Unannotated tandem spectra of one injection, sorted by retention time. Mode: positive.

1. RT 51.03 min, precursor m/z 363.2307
56.9760|287
102.1180|1000
149.0000|757
251.0631|66

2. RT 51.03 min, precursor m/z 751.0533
88.0530|1000
89.0930|71
102.1320|596
359.9880|43
433.4990|60
442.6500|43
509.0770|49
539.8351|63
564.5830|48
714.7050|56
716.0870|45
733.3460|45

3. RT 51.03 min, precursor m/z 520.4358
60.0460|56
74.0480|96
84.8911|95
104.0850|716
123.8990|59
184.0560|1000
184.8250|58
264.2941|196
281.9750|74
284.1490|72
299.0190|72
300.1051|282
378.0321|62
449.2821|106
475.5661|85
484.2010|76
485.3780|57
502.2171|146

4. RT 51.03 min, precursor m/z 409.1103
56.9390|115
69.0550|109
81.1091|86
100.9980|90
109.1111|106
120.9331|112
174.9140|69
195.0770|72
228.9341|1000
270.8010|336
271.2870|362
308.0311|117
328.2510|72
345.3320|64
349.1360|72
354.7691|93
371.0251|88
391.2841|117

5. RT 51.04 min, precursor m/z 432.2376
72.9401|53
88.8900|85
102.0890|137
119.1401|1000
135.0070|327
166.2020|40
167.9800|53
207.1841|45
219.0770|42
281.1370|40
360.9460|66
362.1640|57
372.1541|61
386.2610|45

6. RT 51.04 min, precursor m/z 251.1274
56.9650|104
58.9421|1000
81.0340|43
95.0670|128
98.9120|164
148.9540|197
152.9900|56
233.0720|114

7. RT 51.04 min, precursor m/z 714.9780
355.6511|276
383.7880|776
397.7331|141
398.4390|140
398.8961|161
399.8470|234
425.8060|620
440.8100|300
467.8860|523
481.8141|165
482.7541|345
509.9351|1000
535.9741|118
542.0010|338
562.7971|131
577.9841|417
590.8880|248
604.9000|346

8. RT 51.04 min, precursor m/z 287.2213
54.9030|115
56.9461|74
69.0130|336
71.0670|79
73.0600|79
81.0950|188
99.0061|1000
111.1530|348
117.1580|144
120.9911|77
124.9320|79
133.0471|65
143.0540|76
156.9670|67
161.0250|87
175.0310|61
203.1911|74
229.1321|115

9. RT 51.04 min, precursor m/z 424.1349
88.0061|64
88.9800|91
98.9901|1000
101.0561|50
102.1240|130
132.9740|77
142.1711|42
336.0700|44
352.1121|76
353.1210|49
353.8240|549
381.3250|49
382.3370|54
395.7450|51
407.2081|89

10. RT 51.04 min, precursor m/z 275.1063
44.9001|72
56.9251|122
71.0100|173
92.9791|90
105.0151|1000
111.1030|75
119.0100|91
121.0200|96
135.0800|72
149.1521|95
159.0890|85
161.1160|88
165.1081|89
197.0660|430
205.2320|81
219.1260|80
233.0930|107
257.1870|171

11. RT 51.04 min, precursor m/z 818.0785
183.9910|812
299.2301|141
354.9920|123
356.6770|264
384.7560|125
385.1440|165
399.3381|145
401.1670|125
428.8700|207
441.7090|235
468.7310|517
510.8111|392
527.2130|145
536.5800|126
552.9180|1000
553.4370|134
668.1970|141
757.8901|221

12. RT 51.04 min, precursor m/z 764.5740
184.0791|1000
264.2100|55
521.6680|46
625.5520|70
679.5541|54
748.5521|54

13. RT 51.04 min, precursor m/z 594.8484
356.8550|455
385.0481|204
387.0771|307
400.4600|217
400.8960|360
409.0381|400
414.8750|228
428.7130|1000
442.9320|594
470.7300|283
471.1770|207
484.7970|416
485.5510|540
485.9881|353
499.0611|218
512.7090|448
524.8430|202
527.2680|230

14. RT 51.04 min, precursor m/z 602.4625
81.0440|277
95.0320|172
121.9560|89
151.0760|87
262.2220|86
356.8840|137
399.9080|118
412.6571|188
427.3761|137
427.8280|189
428.9171|77
469.4720|73
485.2670|102
496.7970|84
519.8450|112
584.3040|76
584.6180|119
602.4590|1000

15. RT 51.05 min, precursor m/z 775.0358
239.0330|184
314.3161|607
315.3380|1000
384.0740|251
424.8531|259
425.8280|359
440.7241|252
467.8690|667
482.8130|186
509.8240|497
510.1320|544
512.7730|189
525.9611|234
541.6690|247
577.9050|586
591.0031|231
605.0570|380
715.0930|774

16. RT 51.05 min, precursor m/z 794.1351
102.0790|1000
184.0100|234
466.9280|61
550.9940|120
582.9160|133
651.0240|40

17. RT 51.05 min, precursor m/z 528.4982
60.0621|57
86.0450|111
104.0601|877
144.9120|47
183.9700|1000
355.8391|46
375.9410|46
411.0650|76
511.4441|172

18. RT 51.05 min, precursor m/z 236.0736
44.9270|81
56.0110|55
57.0161|845
58.0000|399
58.9800|119
77.0160|120
95.0741|403
104.0100|82
104.9970|122
119.1161|62
135.0970|75
140.9130|555
148.9910|60
179.0720|105
180.0791|627
190.1031|78
218.1130|62
219.0050|1000

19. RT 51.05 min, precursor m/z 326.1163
57.0310|136
58.9590|387
88.0990|147
95.0150|45
102.1270|47
116.9570|47
120.9320|73
164.9190|40
183.0800|94
241.9491|1000
283.9450|53
284.2480|50

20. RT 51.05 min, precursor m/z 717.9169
88.0290|1000
184.1100|569
358.7361|221
387.7940|622
400.6910|301
428.9180|299
471.8800|463
485.8150|276
514.1360|434
517.7670|218
524.8591|646
528.8251|262
553.1730|360
581.0510|237
582.0541|374
608.8640|535
659.0181|278
712.1021|436

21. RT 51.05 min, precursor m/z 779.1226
102.1360|1000
359.1050|220
385.1760|250
385.7831|223
429.8980|252
471.8990|547
482.9111|212
497.4151|240
513.8330|307
517.5110|218
540.8390|234
545.0370|267
545.8490|310
549.8840|482
554.9300|323
581.9370|318
607.6260|202
608.9141|201

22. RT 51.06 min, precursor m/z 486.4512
58.9660|252
59.9431|1000
74.0180|166
100.1131|109
284.2951|166
312.0791|214
345.3120|77
356.7320|150
357.8200|111
358.3090|98
359.1060|205
372.7380|78
384.6590|73
401.4680|191
402.6890|208
403.2960|101
459.3401|112
478.7290|103

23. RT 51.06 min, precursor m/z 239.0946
56.9650|215
71.9540|158
73.0030|637
83.0770|172
85.9640|103
92.0101|241
93.1191|147
102.0531|270
103.1230|309
105.0860|185
138.9861|119
142.1070|119
144.8770|122
158.1520|169
164.1090|166
184.0721|273
194.1711|110
222.0611|1000

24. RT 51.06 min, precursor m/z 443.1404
56.9380|48
70.9831|109
121.0750|47
139.0700|129
185.0580|211
203.0760|1000

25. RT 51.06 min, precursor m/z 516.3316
84.9941|162
87.9981|175
102.1400|1000
120.0371|69
120.9751|66
149.1290|70
167.0370|65
202.1170|106
221.0970|228
225.1610|436
226.9160|102
239.0650|316
243.2681|59
285.0520|94
334.6901|80
356.2121|60
447.2100|68
499.0121|120

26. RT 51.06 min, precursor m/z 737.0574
73.9350|63
102.1111|1000
103.0860|54
428.0451|51
441.6790|56
442.8500|72
469.8000|88
480.8260|42
485.0021|40
505.9310|58
511.8850|121
526.9540|78
553.7340|52
554.0860|129
620.7791|59
659.8930|46
720.1900|42

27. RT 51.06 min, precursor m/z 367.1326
59.0840|241
87.0370|56
87.9010|71
101.0090|1000
102.1100|74
123.0090|44
197.1210|345
198.0600|429
217.7861|43
244.9110|45
280.2751|52
288.9470|55
325.7990|53
351.0961|48
353.7420|78
354.0520|42

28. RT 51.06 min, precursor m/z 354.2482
56.9600|137
59.0160|269
71.0310|145
87.1091|1000
88.0300|254
97.0941|65
99.1341|64
101.0680|134
102.9470|291
135.9781|60
262.2891|52
277.1301|52
282.2300|56
284.0171|53
294.2560|53
307.8280|54
326.1591|88
337.2830|116

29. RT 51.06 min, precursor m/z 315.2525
54.9211|1000
57.0470|779
57.9430|209
81.0231|620
91.0400|341
102.1220|692
113.0270|219
122.0490|262
122.9361|208
139.0340|199
149.9870|224
202.9210|234
203.9580|238
216.0540|771
225.0110|346
226.1970|551
227.2311|778
260.0181|216

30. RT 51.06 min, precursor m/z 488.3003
56.9070|94
74.0510|1000
88.0620|298
119.1271|332
142.1070|66
167.2060|89
187.0061|75
204.0700|64
231.8531|156
284.6860|72
327.2390|621
341.0010|82
347.2030|135
357.9700|94
361.0810|67
393.0080|68
411.3620|67
488.3070|374

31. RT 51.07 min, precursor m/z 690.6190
81.1000|56
83.0500|52
94.9210|149
111.0831|64
121.0360|50
123.0610|49
134.9871|48
147.0880|112
161.1470|120
175.0080|131
184.0110|275
203.1621|113
215.2580|56
259.1071|63
287.2271|83
369.4290|1000
370.9320|49
592.4460|121

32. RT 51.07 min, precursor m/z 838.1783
102.1210|1000
105.0950|49
184.2120|82
305.2190|40
363.1150|102
493.9730|75
510.9191|86
525.6910|140
526.0930|42
550.7400|41
552.6611|78
553.0740|431
564.3720|68
578.7150|41
584.9490|441
590.6340|53
653.0490|65
820.1390|109

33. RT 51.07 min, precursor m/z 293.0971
56.9920|108
59.0780|99
70.9871|68
81.0600|45
83.0960|52
95.0940|46
101.0701|1000
110.9790|73
122.9810|837
130.9981|68
149.1290|225
197.0440|134
209.0450|67
219.1641|55
247.1991|55
250.9461|59
265.1880|54
275.2010|70

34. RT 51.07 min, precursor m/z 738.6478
102.0660|116
184.0660|1000
184.9820|127
466.0981|40
534.8790|53

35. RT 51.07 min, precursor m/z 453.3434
148.9100|73
175.1900|64
209.1710|160
210.0811|203
237.2081|47
239.1970|88
243.1631|57
257.1441|57
322.3970|43
326.2210|67
336.1710|284
340.3520|65
340.7740|83
348.4111|46
356.1450|44
411.1251|57
417.2920|60
435.3750|1000

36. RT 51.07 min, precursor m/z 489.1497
72.9580|157
74.0990|292
102.1261|619
105.1100|990
122.9720|1000
149.0930|524
167.0591|277
197.0220|189
213.0980|175
332.1220|179
355.4101|296
400.8230|229
401.2231|459
411.1510|976
418.9331|828
419.3610|213
433.3490|152
471.1060|238

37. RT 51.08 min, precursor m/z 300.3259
57.0051|945
57.9490|385
69.8880|516
71.0200|340
83.0650|310
85.0820|617
86.0201|349
97.0141|259
102.0220|303
111.9750|320
114.1191|404
123.0700|410
125.1040|267
141.0870|310
240.1171|659
265.2550|320
282.1691|1000
284.0150|273

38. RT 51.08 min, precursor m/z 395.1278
56.9160|244
71.0480|134
85.0820|282
102.0820|249
109.0100|143
120.9440|360
152.9660|238
197.1110|276
218.9810|166
225.2110|1000
294.2390|140
301.1121|535
304.0370|163
306.8750|152
318.9130|103
354.4120|136
365.2750|166
367.4491|121

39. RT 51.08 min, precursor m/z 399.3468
57.0140|277
58.0270|91
71.0430|120
88.0731|1000
100.9300|156
111.0021|188
128.9701|140
197.0450|91
213.9010|86
221.0850|115
248.9230|100
249.2420|197
267.2350|340
277.1690|241
356.7170|623
359.1370|115
372.6840|325
373.0150|142

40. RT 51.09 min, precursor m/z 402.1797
72.9610|126
99.0690|1000
100.1001|390
148.9730|164
150.0230|138
167.0790|127
171.1830|188
221.1051|256
222.0560|343
225.0250|573
225.9630|708
226.9990|117
228.0161|170
239.0320|388
240.0421|525
296.1020|583
300.0161|290
314.2980|152

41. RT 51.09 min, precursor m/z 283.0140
54.9221|103
88.0471|385
142.0990|1000

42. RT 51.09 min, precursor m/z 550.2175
221.0561|53
223.1341|60
239.1070|71
240.0191|81
241.0020|64
356.6750|294
357.1251|120
372.0460|62
383.8571|67
384.7531|1000
426.8210|627
427.2791|110
468.9020|332
510.9550|170

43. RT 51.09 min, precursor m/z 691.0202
146.9031|203
313.2170|174
356.7171|486
369.2910|394
371.8370|192
394.4170|182
396.2401|267
398.8030|226
414.0750|186
422.8620|547
464.7121|306
479.9131|379
506.9250|513
521.8580|396
548.6411|308
549.0341|1000
553.8880|180
580.8920|193

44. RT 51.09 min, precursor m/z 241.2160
57.0120|1000
69.0521|882
70.9610|228
72.9840|338
83.0250|381
85.0631|291
97.0061|311
102.1370|721
104.8720|922
107.0920|282
109.0730|231
114.0510|276
121.0541|266
157.1551|261
159.0820|230
181.0831|295
185.0600|504
223.0410|333

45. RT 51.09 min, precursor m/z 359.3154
56.9961|269
68.9970|50
71.1021|130
73.0121|64
81.0560|80
83.0390|78
85.1200|95
95.0460|178
96.9790|96
99.0980|1000
100.0450|291
109.0731|69
123.1590|60
177.0140|45
226.0471|45
270.0920|210
285.2110|47
341.2401|113

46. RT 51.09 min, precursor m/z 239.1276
44.9180|387
57.0491|242
58.9210|74
69.0111|108
71.0780|70
73.0360|380
81.1050|104
83.0310|85
89.0410|310
91.0311|741
105.0310|375
109.0570|123
119.0930|88
123.0960|81
132.9300|87
163.0171|161
183.1291|78
221.1380|1000

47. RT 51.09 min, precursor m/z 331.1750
56.9170|215
69.0151|125
71.0620|196
82.9710|113
84.9650|145
91.0530|177
92.0690|68
94.9730|62
99.0370|1000
107.9790|86
116.9040|49
122.9910|119
142.0870|47
149.0380|127
174.8620|71
229.0330|171
270.9460|191
289.2471|50

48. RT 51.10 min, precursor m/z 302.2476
57.0580|87
70.9901|46
95.0110|41
99.0181|1000
102.0241|58
105.1220|54
141.0880|41
163.0870|58
213.0440|127

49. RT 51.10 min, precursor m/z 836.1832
92.1110|72
102.0670|527
148.9990|71
184.0920|1000
299.1990|84
356.0750|90
358.0060|94
358.9270|82
482.2851|89
534.2790|99
550.7980|200
556.2791|112
582.9460|90
585.9110|71
612.9691|105
622.2141|105
697.0410|168
758.2680|80

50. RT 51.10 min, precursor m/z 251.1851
56.9901|302
58.0310|88
58.8931|677
59.9230|252
95.0240|89
101.0210|188
102.0431|1000
149.0151|92
149.9771|100
153.1211|99
192.0770|134
196.0390|409
205.9770|95
206.9820|123
223.9040|176
224.2280|129
234.1030|393
235.2290|667

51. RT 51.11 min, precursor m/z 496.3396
86.0760|73
104.0741|788
184.0081|1000
283.1330|47
384.0331|58
440.0590|65
440.3910|58
478.3230|166

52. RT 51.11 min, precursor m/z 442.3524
56.8941|45
58.9750|275
60.0280|110
85.0110|91
88.0691|1000
99.1081|194
117.1260|84
126.0750|44
159.0231|46
174.8791|49
251.1520|45
344.1780|42
352.9610|133
371.9211|57
372.7690|65
381.8920|48
400.4781|47
424.0080|48

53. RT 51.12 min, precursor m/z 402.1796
56.9610|358
71.0200|467
85.0561|229
102.0610|223
148.9630|445
222.1230|307
224.0260|444
225.0371|437
225.9910|568
227.0070|537
227.7720|347
239.9861|422
241.0830|504
298.1211|1000
301.0540|314
302.1790|373
315.9641|245
345.0400|289

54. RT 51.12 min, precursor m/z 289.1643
57.0090|743
81.0750|619
83.0631|329
88.0150|571
94.9761|297
99.1080|989
107.0240|338
109.0470|308
121.0060|458
123.0051|396
147.0480|451
162.9841|427
175.1790|240
177.1390|277
211.1061|274
228.9720|742
233.2361|250
271.2010|1000

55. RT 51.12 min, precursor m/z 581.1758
196.9721|380
198.0491|380
353.8100|442
354.6711|164
371.3300|165
381.4310|355
381.8650|1000
410.9900|460
412.1690|951
423.7290|812
424.2590|281
438.7000|217
456.2910|155
465.4370|159
465.8370|470
466.3240|204
508.1151|281
526.3101|310

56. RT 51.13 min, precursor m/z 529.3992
60.0690|43
103.0770|460
104.0630|792
123.0930|41
184.0400|1000
469.3141|74
511.2820|145

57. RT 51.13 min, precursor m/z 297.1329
56.9970|226
68.9591|101
71.0590|75
73.0130|217
75.0300|85
81.0130|112
83.0530|82
91.0900|223
93.0571|72
95.1121|52
97.0000|59
111.1110|53
225.1660|308
226.0430|189
227.0641|1000
229.0130|159
280.9520|48
283.0201|147

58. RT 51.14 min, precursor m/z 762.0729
72.9480|80
88.0240|352
102.0790|1000
123.1471|119
183.9740|413
225.0880|72
300.0011|136
300.8410|86
302.0810|74
308.8931|69
355.1950|141
384.7390|82
442.7701|75
567.3300|85
618.7661|79
621.0430|151
690.7150|76
743.9130|99

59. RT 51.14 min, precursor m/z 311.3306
57.0040|107
68.9440|61
72.9301|237
83.1140|56
91.0090|230
97.1250|53
221.0250|862
225.0771|386
226.9281|69
239.0320|1000

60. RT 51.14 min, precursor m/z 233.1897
57.0191|1000
78.9941|243
95.0980|334
105.0250|631
106.9620|425
109.0790|299
121.0080|607
123.0970|311
135.0581|575
145.0780|340
159.1410|456
173.1550|314
175.1240|252
177.0420|778
187.1170|323
191.1431|439
205.1101|580
215.0050|468

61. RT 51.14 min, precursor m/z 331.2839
56.9950|175
68.9890|52
70.9890|88
73.0511|63
81.0651|120
85.0440|81
90.9920|80
92.0681|61
94.9830|83
99.0020|1000
107.9820|59
123.0460|64
133.1720|53
149.0320|117
222.0350|65
228.9651|124
242.0451|51
313.2410|190

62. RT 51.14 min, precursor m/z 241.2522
54.9870|426
56.9490|736
69.0301|735
71.0751|369
81.0500|335
83.0571|707
94.9990|369
97.1200|312
100.0911|246
109.0770|241
114.0111|301
123.0430|292
135.1141|224
152.9460|357
157.0381|235
180.9050|215
185.0501|329
223.1130|1000

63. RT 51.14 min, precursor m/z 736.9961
74.0130|90
88.1091|201
375.6840|68
384.8061|241
400.6870|76
426.8250|326
442.7470|86
468.7720|102
511.0330|501
524.6851|143
525.6660|117
525.9980|239
528.9260|76
552.9020|1000
557.9200|79
584.8871|353
619.9720|107
659.0480|190

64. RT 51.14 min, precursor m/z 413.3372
57.0180|221
71.0520|94
85.0590|193
86.9800|63
89.0390|62
102.0640|1000
110.9770|138
114.9210|62
121.0180|103
129.1230|85
147.1471|64
294.9940|95
353.2391|64
355.8530|65
357.6560|76
371.0831|72
377.1581|115
395.3140|81

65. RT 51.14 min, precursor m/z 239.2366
57.0430|183
58.9350|79
69.0240|70
71.0380|119
73.0480|394
89.0451|177
91.0270|470
104.9150|262
121.1201|63
123.0350|85
133.1031|90
137.1211|57
148.9561|85
151.0680|66
179.1010|61
183.1490|60
211.1700|61
221.0201|1000

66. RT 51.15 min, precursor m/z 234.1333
57.0430|132
58.9310|55
83.0060|100
89.0891|85
101.0420|172
111.0430|584
114.9591|63
117.0111|91
128.9750|86
131.0381|58
146.9740|115
155.0600|775
173.0350|1000
178.0421|131
199.1440|64
206.1391|68
216.0470|80
216.9990|978

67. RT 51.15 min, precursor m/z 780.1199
86.0540|173
88.1100|1000
183.9810|641
424.9100|185
467.0321|106
472.7490|149
508.8010|268
512.9230|133
513.9070|122
524.9940|105
546.8351|111
550.9241|892
575.2700|129
582.9050|383
586.7881|129
597.5311|555
719.8171|121
721.6550|281

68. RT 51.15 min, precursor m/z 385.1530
72.9471|138
91.0410|161
148.9330|305
150.9770|131
166.9690|265
221.0410|207
222.1700|104
223.1070|350
225.0920|612
226.0320|182
226.9821|1000
229.0610|99
238.9940|238
241.2040|339
297.1100|106
298.8670|103
301.0131|287
359.1441|103

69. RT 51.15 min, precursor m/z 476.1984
88.1170|736
142.0661|596
148.9550|516
222.0271|379
224.8620|316
226.0291|345
227.0310|820
239.0821|470
241.1700|639
242.1031|475
296.1291|379
297.0321|475
299.8820|358
300.2200|357
301.1711|359
302.0920|343
371.0921|481
372.1240|1000

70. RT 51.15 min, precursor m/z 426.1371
70.9031|56
88.0011|109
101.1130|278
183.9511|51
214.9491|50
229.0500|604
271.0321|360
348.9991|193
354.9380|77
355.2540|122
355.6820|1000
356.0580|579
373.7210|49
383.3880|124
383.9270|463
397.7330|65
408.9270|49
409.2880|88

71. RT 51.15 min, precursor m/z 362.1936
58.0370|50
88.0240|195
99.0870|50
129.0340|66
129.8540|78
141.1551|49
162.9771|46
221.1700|46
232.1680|114
245.2870|59
245.9701|71
305.1380|53
306.2210|46
309.9200|51
316.3600|79
344.0050|63
346.2430|65
362.1960|1000

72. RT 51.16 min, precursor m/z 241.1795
54.9151|533
57.0480|1000
69.0271|773
71.0310|363
85.0090|228
91.0330|221
93.0831|280
94.9900|246
97.0660|323
102.0301|726
104.9870|408
111.0950|458
114.0190|317
121.0390|253
125.0530|256
156.9280|271
185.1021|415
222.9651|898

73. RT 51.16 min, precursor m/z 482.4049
56.9390|229
61.9420|150
71.0630|281
88.0611|593
88.9620|1000
102.0860|511
133.1091|805
141.9620|355
176.9330|249
184.0590|270
241.8351|266
283.1631|693
370.8311|515
398.9550|344
440.6850|150
447.1890|304
447.5150|199
464.1631|197

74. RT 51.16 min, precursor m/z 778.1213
88.0540|321
102.0431|1000
386.7920|585
401.7101|357
428.7341|496
470.8930|483
485.8181|350
513.0410|844
516.8320|506
517.7470|297
528.9430|334
544.9531|677
549.0541|260
554.9061|314
566.5861|276
580.9300|735
608.0380|462
718.0560|729

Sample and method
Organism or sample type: Homo sapiens
Mass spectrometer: Orbitrap Eclipse
Method: MS/MS in quadrupole linear ion trap
Material: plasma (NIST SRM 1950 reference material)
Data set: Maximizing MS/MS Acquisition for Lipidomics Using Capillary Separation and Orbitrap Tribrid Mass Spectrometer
